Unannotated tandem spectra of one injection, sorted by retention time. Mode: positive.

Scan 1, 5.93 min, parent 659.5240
mz: 208.073 229.130 243.120 250.167 262.104 305.187 320.160 349.137 449.151 459.247 459.272 460.257 519.413 627.370 641.467 642.371 642.459 643.375
Rel. Int.: 0.35 0.43 0.41 0.30 0.29 0.42 0.31 0.29 0.28 0.98 0.38 0.49 0.33 0.32 1.00 0.31 0.63 0.29

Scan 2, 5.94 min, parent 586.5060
mz: 135.086 160.077 249.152 249.164 377.101 443.083 493.169 544.233 560.200 569.176 571.369
Rel. Int.: 0.89 1.00 0.73 0.88 0.69 0.73 0.93 0.71 0.87 0.74 0.72

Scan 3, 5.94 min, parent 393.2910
mz: 169.104 173.094 227.141 267.169 268.180 309.224 311.298 355.239 356.254 375.306 376.308 377.326 378.175 379.138
Rel. Int.: 0.09 0.62 0.14 0.18 0.09 0.10 0.18 1.00 0.10 0.84 0.11 0.12 0.09 0.09

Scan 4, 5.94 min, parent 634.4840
mz: 338.132 378.107 443.285 483.344 486.226 600.231 602.397 603.358 616.168 619.277 619.464
Rel. Int.: 0.74 0.63 0.48 0.47 0.56 0.69 0.61 0.50 0.59 1.00 0.81

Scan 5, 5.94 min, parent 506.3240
mz: 228.105 276.269 288.161 383.225 460.276 467.348 468.366 474.261 477.358 478.359 488.171 490.233 492.225 506.320
Rel. Int.: 0.13 0.14 0.08 0.08 0.09 0.37 0.08 0.09 0.60 0.09 0.09 0.15 0.19 1.00

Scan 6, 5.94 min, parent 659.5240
mz: 173.096 298.113 309.224 320.175 322.149 346.163 459.250 460.255 508.319 615.395 627.360 629.490 641.368 641.391 641.463 642.393 642.431 659.531
Rel. Int.: 0.10 0.11 0.15 0.09 0.09 0.09 1.00 0.34 0.09 0.18 0.30 0.09 0.12 0.15 0.13 0.22 0.14 0.17

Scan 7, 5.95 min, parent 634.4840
mz: 145.062 222.099 225.130 235.119 277.160 278.156 390.240 392.290 405.230 462.824 465.268 567.334 594.267 618.249 618.416 619.345
Rel. Int.: 0.52 0.60 0.53 0.48 0.61 0.65 0.63 0.56 0.64 0.50 0.55 1.00 0.63 0.60 0.71 0.58

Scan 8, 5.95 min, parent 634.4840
mz: 109.099 155.087 193.116 223.214 277.159 279.192 355.104 367.186 386.106 386.232 390.233 403.254 487.116 618.454
Rel. Int.: 0.50 0.60 0.55 0.68 1.00 0.53 0.56 0.64 0.53 0.87 0.71 0.54 0.67 0.61

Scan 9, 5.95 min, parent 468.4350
mz: 311.295 312.296 328.321 368.352 369.355 370.360 468.441
Rel. Int.: 0.14 0.03 0.06 0.58 0.13 0.02 1.00

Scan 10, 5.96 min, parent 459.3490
mz: 160.076 161.078 326.296 380.208 422.140 441.348 442.334 443.333
Rel. Int.: 1.00 0.09 0.03 0.03 0.02 0.08 0.15 0.03

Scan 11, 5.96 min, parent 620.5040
mz: 619.481 620.389 620.468 620.537
Rel. Int.: 0.01 0.01 1.00 0.01

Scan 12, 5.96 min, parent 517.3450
mz: 146.055 184.075 273.159 274.169 276.270 279.173 347.095 437.184 476.227 477.212 477.239 477.331 500.275 517.344
Rel. Int.: 0.11 0.12 0.71 0.15 0.27 0.14 0.10 0.11 0.16 0.18 0.14 0.29 0.15 1.00

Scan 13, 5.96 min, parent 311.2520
mz: 201.100 204.071 225.130 241.100 242.121 247.134 251.179 256.124 268.115 269.161 270.112 270.131 279.165 281.094 283.161 286.178 294.110 294.151
Rel. Int.: 0.38 0.39 0.47 0.44 0.39 1.00 0.45 0.38 0.52 0.42 0.33 0.45 0.68 0.35 0.36 0.33 0.41 0.37

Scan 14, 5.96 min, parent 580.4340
mz: 160.074 188.062 282.123 286.113 324.128 353.278 368.248 487.183 498.209 547.334 547.375 550.187 562.185 574.948
Rel. Int.: 1.00 0.77 0.46 0.45 0.88 0.62 0.67 0.73 0.44 0.46 0.79 0.46 0.54 0.47

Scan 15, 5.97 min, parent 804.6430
mz: 146.982 184.077 465.236 467.254 581.418 599.499 600.503 601.512 602.521 621.484 622.488 623.499 624.503 745.476 746.482 747.492 748.499 774.585
Rel. Int.: 0.07 0.02 0.06 0.04 0.02 0.20 0.05 0.11 0.06 1.00 0.52 0.74 0.21 0.47 0.24 0.32 0.08 0.03

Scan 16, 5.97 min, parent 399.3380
mz: 97.066 109.064 294.114 318.118 329.043 335.143 355.133 359.152 381.350 382.139 382.349 383.171
Rel. Int.: 0.56 0.62 0.47 0.66 0.41 0.42 0.61 0.43 1.00 0.67 0.41 0.63

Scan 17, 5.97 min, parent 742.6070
mz: 184.073 251.166 285.138 339.282 366.087 382.144 389.082 398.169 447.219 460.146 477.722 601.518 602.521 603.529 604.537 621.475 657.512 702.455
Rel. Int.: 0.04 0.03 0.03 0.03 0.03 0.03 0.04 0.03 0.04 0.03 0.03 1.00 0.37 0.22 0.04 0.06 0.03 0.04

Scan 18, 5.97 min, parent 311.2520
mz: 145.064 173.094 224.109 231.091 252.148 254.066 254.118 265.076 267.108 270.135 271.132 281.123 283.175 285.163 293.160 295.144 295.172
Rel. Int.: 0.52 1.00 0.58 0.59 0.53 0.59 0.49 0.55 0.76 0.52 0.60 0.49 0.52 0.65 0.57 0.67 0.51

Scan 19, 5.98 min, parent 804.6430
mz: 146.979 599.503 600.511 601.517 602.523 621.486 622.488 623.500 624.507 745.475 746.482 747.488 748.470 748.502
Rel. Int.: 0.05 0.12 0.05 0.11 0.03 1.00 0.46 0.71 0.25 0.43 0.21 0.33 0.05 0.11

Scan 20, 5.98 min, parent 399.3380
mz: 97.065 109.064 159.114 221.163 319.121 356.253 357.240 364.223 381.345
Rel. Int.: 0.69 0.56 0.53 0.53 0.60 0.62 0.51 0.63 1.00

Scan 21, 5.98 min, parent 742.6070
mz: 265.254 352.174 366.091 385.280 509.208 599.504 601.517 602.519 603.535 604.531 621.488 671.462 683.474 712.488 727.444
Rel. Int.: 0.02 0.03 0.05 0.02 0.02 0.02 1.00 0.39 0.13 0.03 0.08 0.03 0.02 0.03 0.02

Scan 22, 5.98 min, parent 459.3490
mz: 160.075 324.170 337.205 402.181 417.211 419.226 443.349 444.147 444.241 459.353
Rel. Int.: 1.00 0.28 0.22 0.26 0.21 0.21 0.19 0.45 0.30 0.84

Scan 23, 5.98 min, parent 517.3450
mz: 104.101 161.079 162.056 174.055 190.051 262.255 273.156 276.265 459.246 477.337 479.290 479.342 501.294
Rel. Int.: 0.20 0.14 0.14 0.16 0.14 0.21 0.14 0.19 1.00 0.20 0.13 0.13 0.13

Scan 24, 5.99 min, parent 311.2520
mz: 145.061 151.038 210.094 228.101 252.108 254.101 256.131 266.118 266.153 268.134 269.108 269.128 282.108 285.150 285.190 293.123 294.113 295.180
Rel. Int.: 0.50 1.00 0.45 0.57 0.64 0.46 0.50 0.63 0.75 0.48 0.93 0.46 0.77 0.62 0.71 0.98 0.45 0.63

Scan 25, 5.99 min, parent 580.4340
mz: 207.122 261.095 267.113 268.143 296.295 404.103 467.221 497.230 514.237 522.194 539.243 539.271 555.383 563.146 565.174 565.334
Rel. Int.: 0.46 0.75 0.64 1.00 0.46 0.50 0.58 0.84 0.57 0.73 0.74 0.63 0.46 0.50 0.70 0.48

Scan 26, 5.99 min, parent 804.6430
mz: 146.981 465.237 599.504 600.508 601.526 602.525 621.487 622.492 623.501 624.503 690.212 733.262 745.479 746.480 747.471 747.504 748.501 775.499
Rel. Int.: 0.05 0.06 0.18 0.06 0.12 0.04 1.00 0.40 0.71 0.26 0.04 0.03 0.45 0.21 0.15 0.25 0.15 0.04

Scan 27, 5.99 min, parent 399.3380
mz: 109.065 119.091 241.194 255.214 299.115 318.130 325.133 359.131 381.355 382.360 384.146 384.177 385.284
Rel. Int.: 1.00 0.34 0.47 0.27 0.39 0.36 0.27 0.38 0.87 0.33 0.33 0.38 0.29

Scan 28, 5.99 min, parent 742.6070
mz: 175.071 184.072 187.133 205.120 289.157 413.179 601.519 601.638 602.404 602.525 603.529 621.478 647.452 700.271 706.489 725.346 727.461
Rel. Int.: 0.02 0.02 0.02 0.02 0.05 0.02 1.00 0.02 0.03 0.51 0.20 0.06 0.05 0.03 0.02 0.02 0.02

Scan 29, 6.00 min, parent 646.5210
mz: 209.100 253.097 313.201 346.199 364.205 387.062 442.330 449.140 553.079 574.424 575.428 580.441 592.433 610.444 628.453 629.440 629.473 630.457
Rel. Int.: 0.09 0.11 0.09 0.12 0.10 0.10 0.10 0.09 0.13 0.21 0.14 0.09 0.29 0.52 1.00 0.20 0.15 0.29

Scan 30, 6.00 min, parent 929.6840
mz: 132.047 251.167 273.162 531.045 555.123 582.410 673.495 681.393 682.414 782.470 783.478 784.477 790.424 897.553 900.504
Rel. Int.: 0.09 0.12 0.18 0.08 0.07 0.15 0.08 0.26 0.08 1.00 0.29 0.09 0.10 0.31 0.16

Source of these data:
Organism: Lecanicillium psalliotae
Acquired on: Xevo TQ MS
Study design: Pure cultures of the hyperparasitic fungus Lecanicillium psalliotae were grown on different solid substrates (oats, brown rice, white rice, coffee) to compare their metabolite profiles. Runs include blanks and a pooled QC.
Strain: H35
Medium: coffee
Title: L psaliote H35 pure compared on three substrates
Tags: Hyperparasite fungi
Repository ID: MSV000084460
